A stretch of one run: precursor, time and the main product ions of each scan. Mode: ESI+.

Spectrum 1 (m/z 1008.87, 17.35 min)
425.41 Th, 6; 429.31 Th, 5; 431.31 Th, 5; 443.48 Th, 5; 449.33 Th, 52; 497.46 Th, 7; 515.40 Th, 9; 531.29 Th, 6; 595.62 Th, 6; 603.51 Th, 6; 621.54 Th, 38; 639.60 Th, 92; 657.64 Th, 100; 727.60 Th, 48; 905.62 Th, 6; 923.71 Th, 73; 941.69 Th, 93; 959.70 Th, 12

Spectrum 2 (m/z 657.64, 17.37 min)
425.44 Th, 9; 429.51 Th, 5; 443.43 Th, 10; 449.53 Th, 9; 547.69 Th, 5; 565.49 Th, 4; 577.66 Th, 6; 595.68 Th, 8; 613.73 Th, 5; 621.67 Th, 14; 639.51 Th, 100

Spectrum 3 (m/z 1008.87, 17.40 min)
389.35 Th, 5; 429.40 Th, 5; 431.36 Th, 5; 443.45 Th, 8; 449.31 Th, 47; 513.49 Th, 6; 515.45 Th, 10; 577.58 Th, 5; 595.56 Th, 6; 603.58 Th, 6; 621.60 Th, 37; 639.55 Th, 86; 657.61 Th, 100; 727.61 Th, 40; 905.79 Th, 5; 923.68 Th, 59; 941.70 Th, 82; 959.78 Th, 9

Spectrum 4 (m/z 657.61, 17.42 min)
389.33 Th, 4; 425.40 Th, 8; 429.47 Th, 5; 443.53 Th, 14; 449.30 Th, 10; 547.81 Th, 4; 595.73 Th, 5; 613.61 Th, 8; 621.46 Th, 14; 639.58 Th, 100

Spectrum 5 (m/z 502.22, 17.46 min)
156.98 Th, 7; 159.04 Th, 20; 199.11 Th, 17; 217.13 Th, 25; 259.14 Th, 34; 277.05 Th, 35; 336.42 Th, 11; 337.11 Th, 90; 484.24 Th, 28; 485.02 Th, 100

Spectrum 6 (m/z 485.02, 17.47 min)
156.95 Th, 5; 158.98 Th, 14; 160.96 Th, 8; 177.13 Th, 5; 203.33 Th, 7; 217.08 Th, 11; 255.23 Th, 4; 276.97 Th, 10; 291.17 Th, 23; 315.33 Th, 7; 335.31 Th, 5; 359.29 Th, 100

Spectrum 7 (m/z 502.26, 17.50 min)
157.05 Th, 5; 158.97 Th, 22; 199.11 Th, 16; 217.17 Th, 25; 259.09 Th, 34; 276.98 Th, 41; 319.09 Th, 4; 336.97 Th, 100; 484.33 Th, 31; 484.98 Th, 97

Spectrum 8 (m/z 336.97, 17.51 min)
157.05 Th, 15; 159.05 Th, 50; 199.17 Th, 39; 203.08 Th, 5; 217.17 Th, 99; 235.17 Th, 18; 259.07 Th, 57; 277.16 Th, 100; 295.19 Th, 53

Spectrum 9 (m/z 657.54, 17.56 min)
187.27 Th, 5; 245.08 Th, 6; 249.19 Th, 6; 261.11 Th, 5; 317.44 Th, 4; 331.39 Th, 8; 425.55 Th, 12; 437.45 Th, 8; 441.51 Th, 5; 443.38 Th, 20; 445.49 Th, 5; 449.38 Th, 10; 469.51 Th, 6; 577.63 Th, 7; 595.61 Th, 7; 621.46 Th, 18; 638.95 Th, 8; 639.65 Th, 100

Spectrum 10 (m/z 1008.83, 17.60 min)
429.43 Th, 10; 431.37 Th, 7; 443.32 Th, 6; 449.34 Th, 46; 451.43 Th, 5; 497.47 Th, 7; 513.47 Th, 7; 515.38 Th, 8; 531.46 Th, 7; 595.65 Th, 6; 603.56 Th, 8; 621.61 Th, 49; 639.53 Th, 85; 657.55 Th, 100; 727.68 Th, 46; 923.71 Th, 64; 941.77 Th, 92; 959.80 Th, 10

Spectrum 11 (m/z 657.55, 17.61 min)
207.05 Th, 4; 273.17 Th, 8; 387.40 Th, 7; 425.31 Th, 4; 429.47 Th, 9; 443.42 Th, 6; 449.55 Th, 5; 469.63 Th, 13; 487.67 Th, 5; 513.55 Th, 6; 595.56 Th, 5; 603.34 Th, 5; 613.61 Th, 15; 621.42 Th, 23; 639.53 Th, 100

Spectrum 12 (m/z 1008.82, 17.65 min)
331.35 Th, 5; 389.34 Th, 5; 425.41 Th, 6; 429.40 Th, 6; 431.39 Th, 6; 443.40 Th, 5; 449.45 Th, 53; 515.35 Th, 10; 531.46 Th, 6; 595.52 Th, 5; 603.61 Th, 7; 621.61 Th, 40; 639.58 Th, 86; 657.53 Th, 100; 727.59 Th, 46; 923.69 Th, 66; 941.68 Th, 93; 959.73 Th, 8

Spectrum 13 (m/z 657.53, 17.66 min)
281.35 Th, 5; 331.25 Th, 5; 333.16 Th, 6; 387.27 Th, 5; 389.48 Th, 5; 411.56 Th, 5; 425.36 Th, 11; 435.35 Th, 5; 443.42 Th, 14; 449.43 Th, 17; 469.22 Th, 8; 487.67 Th, 6; 531.76 Th, 6; 577.61 Th, 7; 595.64 Th, 8; 613.72 Th, 7; 621.62 Th, 39; 639.67 Th, 100

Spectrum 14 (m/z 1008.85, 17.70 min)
429.43 Th, 6; 431.33 Th, 6; 443.48 Th, 8; 449.41 Th, 45; 497.48 Th, 4; 513.35 Th, 5; 515.45 Th, 10; 531.41 Th, 6; 595.63 Th, 5; 603.52 Th, 8; 621.63 Th, 41; 639.52 Th, 95; 657.58 Th, 100; 727.58 Th, 51; 905.82 Th, 5; 923.80 Th, 63; 941.69 Th, 96; 959.66 Th, 13

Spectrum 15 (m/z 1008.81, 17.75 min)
331.33 Th, 7; 425.41 Th, 5; 429.36 Th, 6; 431.40 Th, 5; 443.45 Th, 6; 449.32 Th, 46; 513.44 Th, 5; 515.32 Th, 7; 531.46 Th, 6; 595.61 Th, 5; 603.52 Th, 6; 621.55 Th, 40; 639.54 Th, 87; 657.51 Th, 100; 727.56 Th, 54; 923.72 Th, 71; 941.67 Th, 88; 959.77 Th, 9

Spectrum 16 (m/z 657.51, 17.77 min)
331.39 Th, 5; 387.05 Th, 4; 411.34 Th, 5; 425.47 Th, 7; 443.48 Th, 11; 449.44 Th, 10; 451.55 Th, 6; 469.50 Th, 7; 513.52 Th, 4; 577.61 Th, 4; 595.55 Th, 6; 603.53 Th, 5; 613.52 Th, 7; 621.62 Th, 21; 639.55 Th, 100

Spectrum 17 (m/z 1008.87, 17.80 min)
425.51 Th, 5; 429.35 Th, 5; 431.43 Th, 6; 449.44 Th, 46; 469.47 Th, 5; 513.44 Th, 5; 515.41 Th, 10; 531.41 Th, 7; 595.56 Th, 6; 603.56 Th, 5; 621.59 Th, 45; 639.53 Th, 82; 657.62 Th, 100; 727.64 Th, 52; 923.21 Th, 5; 923.87 Th, 54; 941.77 Th, 91; 959.67 Th, 13

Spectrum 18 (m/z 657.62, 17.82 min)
307.22 Th, 6; 331.34 Th, 5; 369.47 Th, 4; 389.41 Th, 8; 425.26 Th, 8; 429.32 Th, 10; 431.47 Th, 5; 443.56 Th, 21; 449.41 Th, 12; 451.37 Th, 6; 469.43 Th, 6; 487.36 Th, 7; 513.22 Th, 6; 565.64 Th, 4; 577.64 Th, 5; 595.68 Th, 12; 621.59 Th, 17; 639.67 Th, 100

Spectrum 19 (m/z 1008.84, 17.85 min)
331.34 Th, 5; 429.36 Th, 6; 431.40 Th, 7; 443.42 Th, 8; 449.32 Th, 47; 513.34 Th, 6; 515.44 Th, 8; 531.46 Th, 7; 577.51 Th, 4; 595.62 Th, 6; 603.63 Th, 7; 621.59 Th, 45; 639.52 Th, 84; 657.54 Th, 100; 727.57 Th, 47; 923.79 Th, 67; 941.65 Th, 85; 959.79 Th, 8

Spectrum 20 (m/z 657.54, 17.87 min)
201.05 Th, 4; 231.31 Th, 5; 429.45 Th, 6; 443.68 Th, 14; 449.49 Th, 8; 453.38 Th, 4; 463.19 Th, 5; 577.71 Th, 8; 621.71 Th, 21; 639.56 Th, 100

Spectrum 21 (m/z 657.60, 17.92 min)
255.39 Th, 4; 319.37 Th, 4; 425.42 Th, 6; 429.47 Th, 12; 443.57 Th, 7; 449.40 Th, 14; 451.58 Th, 8; 469.43 Th, 9; 477.47 Th, 4; 495.65 Th, 7; 497.47 Th, 4; 513.01 Th, 6; 531.47 Th, 5; 577.69 Th, 5; 583.73 Th, 5; 603.36 Th, 7; 621.62 Th, 14; 639.52 Th, 100

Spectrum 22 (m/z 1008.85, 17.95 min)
331.25 Th, 5; 413.44 Th, 5; 429.41 Th, 6; 431.36 Th, 6; 443.34 Th, 7; 449.31 Th, 56; 515.39 Th, 10; 531.38 Th, 6; 595.63 Th, 5; 603.56 Th, 8; 621.59 Th, 51; 639.62 Th, 95; 657.61 Th, 100; 727.71 Th, 40; 923.69 Th, 72; 941.20 Th, 9; 941.82 Th, 88; 959.78 Th, 11

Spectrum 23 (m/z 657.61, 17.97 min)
331.39 Th, 4; 425.42 Th, 5; 443.45 Th, 11; 449.44 Th, 12; 451.49 Th, 5; 469.31 Th, 4; 487.28 Th, 4; 531.50 Th, 7; 565.53 Th, 9; 595.49 Th, 5; 621.69 Th, 12; 639.59 Th, 100

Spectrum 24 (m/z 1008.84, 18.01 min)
331.32 Th, 5; 413.48 Th, 4; 429.40 Th, 8; 431.40 Th, 9; 443.37 Th, 7; 449.42 Th, 49; 513.44 Th, 6; 515.45 Th, 7; 531.46 Th, 8; 595.59 Th, 6; 603.54 Th, 8; 621.63 Th, 49; 639.52 Th, 89; 657.54 Th, 100; 727.70 Th, 49; 923.72 Th, 76; 941.76 Th, 98; 959.73 Th, 12

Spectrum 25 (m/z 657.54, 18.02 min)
387.32 Th, 5; 389.42 Th, 7; 425.48 Th, 9; 429.42 Th, 10; 443.46 Th, 9; 449.33 Th, 5; 531.34 Th, 5; 603.52 Th, 4; 613.57 Th, 5; 621.55 Th, 23; 639.63 Th, 100

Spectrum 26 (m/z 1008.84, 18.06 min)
331.22 Th, 4; 429.36 Th, 6; 431.39 Th, 5; 443.40 Th, 7; 449.37 Th, 56; 497.41 Th, 5; 515.48 Th, 8; 531.40 Th, 6; 595.65 Th, 5; 603.61 Th, 7; 621.60 Th, 49; 639.50 Th, 93; 657.62 Th, 90; 671.60 Th, 5; 727.53 Th, 51; 923.79 Th, 77; 941.69 Th, 100; 959.82 Th, 10

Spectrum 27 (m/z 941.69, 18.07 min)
425.51 Th, 9; 443.30 Th, 5; 469.38 Th, 4; 621.55 Th, 11; 639.59 Th, 23; 657.72 Th, 5; 727.68 Th, 43; 923.78 Th, 100

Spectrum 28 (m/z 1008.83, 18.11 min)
389.40 Th, 5; 425.42 Th, 5; 429.43 Th, 5; 431.42 Th, 7; 443.42 Th, 8; 449.42 Th, 42; 513.51 Th, 5; 515.52 Th, 9; 531.47 Th, 7; 595.65 Th, 7; 603.57 Th, 8; 621.55 Th, 42; 639.53 Th, 82; 657.62 Th, 100; 727.59 Th, 47; 923.70 Th, 64; 941.68 Th, 74; 959.80 Th, 8

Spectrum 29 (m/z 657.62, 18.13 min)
361.56 Th, 7; 425.50 Th, 11; 443.51 Th, 5; 449.38 Th, 6; 513.51 Th, 9; 531.65 Th, 4; 579.62 Th, 6; 595.59 Th, 6; 603.53 Th, 5; 613.52 Th, 6; 621.58 Th, 20; 639.66 Th, 100

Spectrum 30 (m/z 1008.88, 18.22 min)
331.25 Th, 5; 425.39 Th, 6; 429.37 Th, 5; 443.49 Th, 7; 449.42 Th, 52; 451.43 Th, 5; 515.34 Th, 8; 531.39 Th, 5; 595.53 Th, 6; 603.53 Th, 7; 621.62 Th, 46; 639.58 Th, 82; 657.51 Th, 100; 727.69 Th, 41; 905.72 Th, 6; 923.80 Th, 72; 941.73 Th, 78; 959.85 Th, 11

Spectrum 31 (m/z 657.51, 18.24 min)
225.23 Th, 5; 323.43 Th, 4; 405.49 Th, 5; 415.54 Th, 4; 429.40 Th, 7; 449.56 Th, 10; 469.54 Th, 6; 487.56 Th, 6; 547.90 Th, 4; 577.66 Th, 5; 595.64 Th, 17; 613.60 Th, 10; 621.67 Th, 21; 639.61 Th, 100

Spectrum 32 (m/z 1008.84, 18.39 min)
389.38 Th, 5; 429.45 Th, 5; 431.40 Th, 6; 443.41 Th, 7; 449.43 Th, 48; 497.50 Th, 5; 515.41 Th, 7; 531.50 Th, 7; 595.61 Th, 7; 603.53 Th, 4; 621.52 Th, 34; 639.51 Th, 85; 657.53 Th, 100; 727.61 Th, 42; 905.78 Th, 5; 923.70 Th, 60; 941.75 Th, 86; 959.79 Th, 9

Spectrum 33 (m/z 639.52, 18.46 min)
331.13 Th, 5; 387.26 Th, 6; 411.37 Th, 5; 425.30 Th, 5; 435.30 Th, 6; 449.33 Th, 5; 451.37 Th, 7; 469.57 Th, 9; 477.71 Th, 5; 565.60 Th, 4; 577.59 Th, 8; 595.49 Th, 19; 603.54 Th, 13; 621.52 Th, 100

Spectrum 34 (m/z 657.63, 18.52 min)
247.16 Th, 6; 341.58 Th, 5; 405.42 Th, 5; 425.37 Th, 8; 443.34 Th, 10; 449.46 Th, 19; 469.55 Th, 5; 487.25 Th, 6; 513.39 Th, 4; 531.47 Th, 8; 561.47 Th, 7; 565.62 Th, 5; 575.63 Th, 4; 595.63 Th, 13; 613.57 Th, 10; 621.50 Th, 28; 639.52 Th, 100

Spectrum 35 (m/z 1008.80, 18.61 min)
331.34 Th, 5; 389.31 Th, 4; 425.48 Th, 4; 429.45 Th, 7; 431.33 Th, 5; 443.48 Th, 8; 449.38 Th, 53; 513.49 Th, 6; 531.26 Th, 7; 603.57 Th, 7; 621.58 Th, 44; 639.54 Th, 89; 657.60 Th, 100; 727.62 Th, 47; 905.69 Th, 4; 923.72 Th, 61; 941.69 Th, 86; 959.87 Th, 8

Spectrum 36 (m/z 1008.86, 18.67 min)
425.31 Th, 4; 429.46 Th, 8; 431.37 Th, 6; 443.39 Th, 8; 449.32 Th, 46; 513.37 Th, 5; 515.46 Th, 6; 531.30 Th, 5; 595.58 Th, 5; 603.58 Th, 9; 621.55 Th, 41; 639.62 Th, 94; 657.53 Th, 100; 727.62 Th, 54; 905.66 Th, 5; 923.69 Th, 79; 941.76 Th, 93; 959.84 Th, 10

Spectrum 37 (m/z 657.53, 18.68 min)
261.32 Th, 4; 293.57 Th, 4; 329.41 Th, 5; 429.47 Th, 4; 437.36 Th, 5; 443.43 Th, 8; 449.58 Th, 13; 473.40 Th, 5; 513.34 Th, 5; 577.56 Th, 4; 603.78 Th, 5; 613.63 Th, 5; 621.55 Th, 15; 639.60 Th, 100

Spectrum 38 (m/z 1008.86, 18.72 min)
429.40 Th, 6; 431.37 Th, 6; 443.35 Th, 7; 449.36 Th, 46; 497.45 Th, 5; 513.45 Th, 5; 515.30 Th, 10; 531.49 Th, 6; 595.51 Th, 4; 603.51 Th, 6; 621.61 Th, 43; 639.61 Th, 89; 657.61 Th, 100; 727.64 Th, 47; 923.76 Th, 67; 941.72 Th, 91; 959.65 Th, 10

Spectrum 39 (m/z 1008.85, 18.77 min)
425.47 Th, 5; 429.48 Th, 6; 431.43 Th, 7; 443.46 Th, 6; 449.33 Th, 45; 513.52 Th, 7; 515.40 Th, 7; 531.44 Th, 4; 595.54 Th, 5; 603.62 Th, 5; 621.62 Th, 42; 639.51 Th, 85; 657.55 Th, 100; 727.58 Th, 43; 923.81 Th, 63; 941.69 Th, 89; 959.79 Th, 9

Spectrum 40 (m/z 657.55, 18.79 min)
331.33 Th, 6; 389.50 Th, 7; 411.44 Th, 5; 425.40 Th, 4; 429.38 Th, 4; 443.50 Th, 6; 449.30 Th, 15; 469.53 Th, 10; 487.55 Th, 5; 495.50 Th, 5; 523.67 Th, 5; 577.58 Th, 6; 585.34 Th, 6; 595.70 Th, 11; 603.64 Th, 5; 613.73 Th, 10; 621.53 Th, 15; 639.58 Th, 100

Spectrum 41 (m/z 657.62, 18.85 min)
329.21 Th, 5; 331.48 Th, 6; 353.59 Th, 5; 409.51 Th, 5; 425.56 Th, 13; 443.49 Th, 7; 449.44 Th, 8; 469.48 Th, 8; 595.59 Th, 8; 621.50 Th, 21; 639.63 Th, 100

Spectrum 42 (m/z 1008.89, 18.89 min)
331.33 Th, 4; 425.50 Th, 5; 429.41 Th, 4; 443.47 Th, 7; 449.40 Th, 43; 513.36 Th, 4; 515.42 Th, 7; 531.44 Th, 6; 595.55 Th, 6; 603.57 Th, 6; 621.53 Th, 38; 639.52 Th, 76; 657.55 Th, 100; 727.69 Th, 44; 923.21 Th, 5; 923.85 Th, 59; 941.75 Th, 93; 959.73 Th, 7

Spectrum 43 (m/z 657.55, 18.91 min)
303.26 Th, 4; 307.28 Th, 5; 331.26 Th, 4; 355.40 Th, 5; 425.48 Th, 6; 429.51 Th, 8; 443.49 Th, 13; 449.24 Th, 8; 477.37 Th, 4; 487.47 Th, 8; 513.50 Th, 8; 613.69 Th, 5; 621.55 Th, 29; 639.55 Th, 100

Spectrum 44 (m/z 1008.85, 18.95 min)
331.29 Th, 5; 429.41 Th, 5; 431.44 Th, 5; 449.41 Th, 47; 497.33 Th, 4; 515.31 Th, 6; 531.45 Th, 4; 595.63 Th, 6; 603.63 Th, 7; 615.43 Th, 5; 621.63 Th, 54; 639.54 Th, 86; 657.63 Th, 100; 671.48 Th, 5; 727.57 Th, 46; 923.79 Th, 64; 941.65 Th, 86; 959.87 Th, 7

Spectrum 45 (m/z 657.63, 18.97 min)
429.36 Th, 7; 443.57 Th, 5; 449.39 Th, 11; 469.46 Th, 6; 487.60 Th, 6; 531.46 Th, 5; 533.69 Th, 6; 547.45 Th, 5; 603.61 Th, 4; 621.58 Th, 15; 639.64 Th, 100

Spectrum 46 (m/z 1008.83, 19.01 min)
331.34 Th, 5; 425.41 Th, 5; 429.32 Th, 7; 431.48 Th, 6; 443.36 Th, 6; 449.27 Th, 49; 513.41 Th, 5; 515.57 Th, 6; 531.45 Th, 6; 577.43 Th, 4; 595.52 Th, 5; 603.54 Th, 7; 621.62 Th, 45; 639.49 Th, 90; 657.61 Th, 100; 727.59 Th, 44; 923.78 Th, 69; 941.76 Th, 81

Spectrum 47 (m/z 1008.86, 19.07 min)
429.33 Th, 7; 431.37 Th, 8; 443.42 Th, 5; 449.30 Th, 43; 451.37 Th, 4; 515.32 Th, 9; 531.40 Th, 7; 577.58 Th, 4; 595.59 Th, 5; 603.63 Th, 9; 621.50 Th, 43; 639.54 Th, 81; 657.55 Th, 100; 671.66 Th, 5; 727.58 Th, 42; 923.69 Th, 67; 941.70 Th, 88; 959.84 Th, 9

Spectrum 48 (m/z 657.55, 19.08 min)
303.37 Th, 4; 425.46 Th, 8; 429.41 Th, 5; 449.32 Th, 8; 471.38 Th, 4; 487.65 Th, 5; 531.55 Th, 4; 577.62 Th, 5; 595.35 Th, 10; 613.71 Th, 7; 621.63 Th, 19; 639.55 Th, 100

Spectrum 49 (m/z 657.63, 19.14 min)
265.09 Th, 6; 389.40 Th, 6; 425.45 Th, 5; 429.46 Th, 5; 443.34 Th, 19; 449.43 Th, 8; 451.70 Th, 4; 455.35 Th, 4; 469.78 Th, 4; 489.55 Th, 4; 577.56 Th, 6; 603.55 Th, 13; 613.66 Th, 7; 621.52 Th, 16; 639.58 Th, 100

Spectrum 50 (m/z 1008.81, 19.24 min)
429.48 Th, 6; 431.45 Th, 8; 443.36 Th, 8; 449.39 Th, 46; 513.48 Th, 5; 515.30 Th, 9; 531.43 Th, 8; 595.60 Th, 6; 615.40 Th, 5; 621.54 Th, 37; 639.53 Th, 86; 657.54 Th, 100; 671.62 Th, 5; 727.69 Th, 47; 923.72 Th, 66; 941.15 Th, 4; 941.79 Th, 80; 959.73 Th, 9

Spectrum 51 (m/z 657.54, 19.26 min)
365.40 Th, 4; 425.54 Th, 12; 429.45 Th, 5; 443.48 Th, 7; 449.39 Th, 6; 469.46 Th, 9; 487.62 Th, 7; 513.44 Th, 11; 531.28 Th, 5; 577.60 Th, 5; 595.49 Th, 4; 613.74 Th, 7; 621.56 Th, 13; 639.62 Th, 100

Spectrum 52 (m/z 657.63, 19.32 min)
251.02 Th, 4; 329.40 Th, 5; 389.40 Th, 7; 425.48 Th, 4; 429.44 Th, 11; 443.48 Th, 10; 449.38 Th, 10; 513.50 Th, 4; 577.85 Th, 6; 621.60 Th, 19; 639.65 Th, 100

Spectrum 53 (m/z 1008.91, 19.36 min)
431.42 Th, 10; 443.48 Th, 7; 449.42 Th, 52; 451.45 Th, 5; 497.38 Th, 5; 515.44 Th, 9; 531.42 Th, 8; 595.71 Th, 9; 603.59 Th, 5; 615.56 Th, 5; 621.59 Th, 42; 639.58 Th, 80; 657.55 Th, 100; 727.65 Th, 48; 923.20 Th, 5; 923.84 Th, 61; 941.69 Th, 92; 959.87 Th, 10

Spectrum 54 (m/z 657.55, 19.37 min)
331.21 Th, 6; 387.40 Th, 6; 389.43 Th, 8; 425.33 Th, 6; 429.45 Th, 10; 443.28 Th, 5; 449.42 Th, 11; 513.51 Th, 8; 577.70 Th, 4; 595.47 Th, 4; 603.77 Th, 6; 621.68 Th, 11; 639.59 Th, 100

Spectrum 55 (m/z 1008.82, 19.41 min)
331.36 Th, 6; 425.42 Th, 5; 431.42 Th, 8; 443.47 Th, 8; 449.39 Th, 40; 497.50 Th, 5; 515.48 Th, 6; 531.44 Th, 7; 595.53 Th, 6; 603.52 Th, 7; 615.50 Th, 4; 621.62 Th, 44; 639.58 Th, 79; 657.61 Th, 100; 727.72 Th, 44; 923.68 Th, 69; 941.70 Th, 96; 959.73 Th, 9

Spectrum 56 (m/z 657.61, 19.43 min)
307.38 Th, 4; 425.37 Th, 6; 429.27 Th, 7; 443.52 Th, 6; 445.40 Th, 4; 449.62 Th, 11; 469.50 Th, 7; 513.37 Th, 6; 621.58 Th, 16; 639.54 Th, 100

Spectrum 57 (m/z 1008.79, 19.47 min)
425.46 Th, 5; 431.35 Th, 7; 443.47 Th, 9; 449.38 Th, 55; 497.45 Th, 7; 515.46 Th, 8; 531.33 Th, 8; 577.51 Th, 5; 595.60 Th, 5; 603.55 Th, 8; 621.59 Th, 41; 639.60 Th, 97; 657.55 Th, 100; 671.63 Th, 5; 727.63 Th, 54; 923.71 Th, 69; 941.70 Th, 86; 959.81 Th, 13

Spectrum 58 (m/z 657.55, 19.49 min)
305.38 Th, 6; 387.36 Th, 4; 417.53 Th, 5; 425.47 Th, 6; 429.57 Th, 4; 443.47 Th, 5; 487.68 Th, 5; 513.41 Th, 4; 595.64 Th, 12; 603.42 Th, 9; 613.52 Th, 6; 621.60 Th, 12; 639.63 Th, 100

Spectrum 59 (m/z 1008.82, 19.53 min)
425.37 Th, 6; 429.39 Th, 5; 431.44 Th, 7; 443.33 Th, 8; 449.32 Th, 48; 469.49 Th, 5; 515.44 Th, 8; 531.45 Th, 5; 603.58 Th, 5; 621.53 Th, 45; 639.53 Th, 83; 657.51 Th, 100; 727.59 Th, 53; 923.80 Th, 67; 941.67 Th, 86; 959.77 Th, 10

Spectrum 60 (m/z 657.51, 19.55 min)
245.15 Th, 5; 387.35 Th, 6; 425.23 Th, 11; 429.48 Th, 8; 443.36 Th, 12; 445.39 Th, 6; 449.35 Th, 11; 469.39 Th, 15; 487.29 Th, 4; 513.51 Th, 8; 595.59 Th, 8; 597.75 Th, 6; 613.47 Th, 7; 621.60 Th, 13; 639.08 Th, 19; 639.69 Th, 100

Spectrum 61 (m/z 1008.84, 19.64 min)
413.35 Th, 5; 425.45 Th, 5; 429.37 Th, 8; 431.38 Th, 6; 443.37 Th, 7; 449.36 Th, 58; 515.40 Th, 6; 531.37 Th, 8; 595.66 Th, 7; 603.59 Th, 6; 621.53 Th, 45; 639.53 Th, 81; 657.55 Th, 100; 727.61 Th, 54; 905.73 Th, 4; 923.75 Th, 75; 941.68 Th, 89; 959.70 Th, 9

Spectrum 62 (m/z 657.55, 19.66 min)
361.52 Th, 7; 425.52 Th, 8; 443.43 Th, 10; 449.47 Th, 5; 513.35 Th, 4; 583.54 Th, 4; 621.49 Th, 12; 639.55 Th, 100

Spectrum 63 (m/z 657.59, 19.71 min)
207.11 Th, 5; 319.39 Th, 7; 389.56 Th, 8; 425.48 Th, 8; 429.49 Th, 10; 433.52 Th, 4; 443.24 Th, 12; 449.39 Th, 18; 453.58 Th, 8; 531.44 Th, 7; 533.47 Th, 7; 577.77 Th, 7; 585.67 Th, 7; 595.57 Th, 7; 603.62 Th, 6; 613.79 Th, 10; 621.61 Th, 24; 639.62 Th, 100

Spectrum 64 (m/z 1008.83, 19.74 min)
425.55 Th, 5; 429.39 Th, 6; 431.42 Th, 6; 443.38 Th, 7; 449.33 Th, 46; 515.41 Th, 4; 531.41 Th, 8; 595.67 Th, 7; 603.49 Th, 6; 621.54 Th, 45; 639.63 Th, 91; 657.61 Th, 100; 727.61 Th, 47; 905.65 Th, 4; 923.30 Th, 7; 923.90 Th, 58; 941.70 Th, 88; 959.83 Th, 11

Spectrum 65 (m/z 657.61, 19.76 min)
301.16 Th, 5; 389.39 Th, 5; 425.44 Th, 6; 429.48 Th, 5; 433.24 Th, 5; 443.54 Th, 9; 449.40 Th, 15; 469.57 Th, 6; 487.56 Th, 4; 513.45 Th, 7; 603.68 Th, 4; 621.60 Th, 24; 639.58 Th, 100

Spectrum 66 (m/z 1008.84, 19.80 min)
413.38 Th, 5; 429.44 Th, 5; 431.41 Th, 6; 449.32 Th, 42; 497.51 Th, 5; 515.40 Th, 8; 531.38 Th, 5; 595.56 Th, 5; 603.52 Th, 5; 621.61 Th, 45; 639.53 Th, 71; 657.54 Th, 100; 727.62 Th, 51; 905.69 Th, 5; 923.76 Th, 63; 941.24 Th, 6; 941.85 Th, 76; 959.79 Th, 10

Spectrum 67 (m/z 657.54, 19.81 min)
257.35 Th, 5; 319.34 Th, 4; 369.24 Th, 5; 389.37 Th, 5; 425.59 Th, 5; 429.43 Th, 9; 443.49 Th, 15; 449.38 Th, 8; 531.60 Th, 6; 577.43 Th, 6; 595.54 Th, 6; 621.63 Th, 20; 639.61 Th, 100

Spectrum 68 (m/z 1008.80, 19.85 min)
331.31 Th, 6; 425.45 Th, 5; 429.48 Th, 6; 431.40 Th, 9; 443.46 Th, 8; 449.31 Th, 47; 513.44 Th, 5; 515.40 Th, 7; 531.47 Th, 7; 595.59 Th, 6; 603.59 Th, 7; 621.55 Th, 41; 639.59 Th, 84; 657.63 Th, 100; 727.59 Th, 52; 923.71 Th, 67; 941.70 Th, 88; 959.68 Th, 9

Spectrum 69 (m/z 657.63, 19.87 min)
319.35 Th, 6; 425.48 Th, 6; 429.43 Th, 10; 443.55 Th, 7; 487.53 Th, 4; 513.59 Th, 4; 531.44 Th, 4; 567.77 Th, 6; 595.67 Th, 10; 621.59 Th, 16; 639.54 Th, 100

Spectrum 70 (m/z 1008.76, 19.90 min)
429.39 Th, 7; 431.44 Th, 6; 443.41 Th, 8; 449.35 Th, 54; 497.47 Th, 5; 515.40 Th, 9; 531.35 Th, 7; 595.61 Th, 6; 603.56 Th, 9; 621.56 Th, 44; 639.52 Th, 96; 657.57 Th, 100; 671.61 Th, 5; 727.60 Th, 49; 905.83 Th, 5; 923.71 Th, 71; 941.70 Th, 95; 959.67 Th, 9

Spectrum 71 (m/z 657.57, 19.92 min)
425.39 Th, 7; 429.38 Th, 10; 443.27 Th, 5; 449.32 Th, 7; 469.44 Th, 7; 487.38 Th, 6; 595.38 Th, 6; 603.65 Th, 5; 621.54 Th, 13; 639.56 Th, 100; 640.20 Th, 4

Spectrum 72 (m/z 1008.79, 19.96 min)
413.43 Th, 5; 425.46 Th, 7; 431.27 Th, 5; 443.47 Th, 6; 449.33 Th, 47; 497.40 Th, 6; 515.35 Th, 9; 531.34 Th, 8; 595.46 Th, 5; 603.52 Th, 7; 621.58 Th, 44; 639.53 Th, 89; 657.66 Th, 100; 727.63 Th, 48; 905.77 Th, 5; 923.77 Th, 67; 941.71 Th, 97; 959.85 Th, 7

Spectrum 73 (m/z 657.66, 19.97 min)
247.29 Th, 6; 319.20 Th, 5; 329.35 Th, 5; 425.37 Th, 8; 429.38 Th, 7; 431.61 Th, 5; 443.39 Th, 11; 449.46 Th, 14; 491.38 Th, 5; 583.65 Th, 5; 595.69 Th, 4; 613.67 Th, 5; 621.65 Th, 18; 639.65 Th, 100

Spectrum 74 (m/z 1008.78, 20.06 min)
331.22 Th, 5; 425.38 Th, 6; 429.41 Th, 7; 431.35 Th, 6; 443.42 Th, 7; 449.31 Th, 49; 515.37 Th, 7; 531.30 Th, 6; 595.63 Th, 5; 603.61 Th, 6; 621.59 Th, 41; 639.52 Th, 89; 657.55 Th, 100; 727.61 Th, 50; 745.75 Th, 5; 923.77 Th, 68; 941.70 Th, 90; 959.80 Th, 11

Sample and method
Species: Celastrus orbiculatus
MS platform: Thermo LTQ
Title: 20200424 Celastrace orbiculatus CBNU
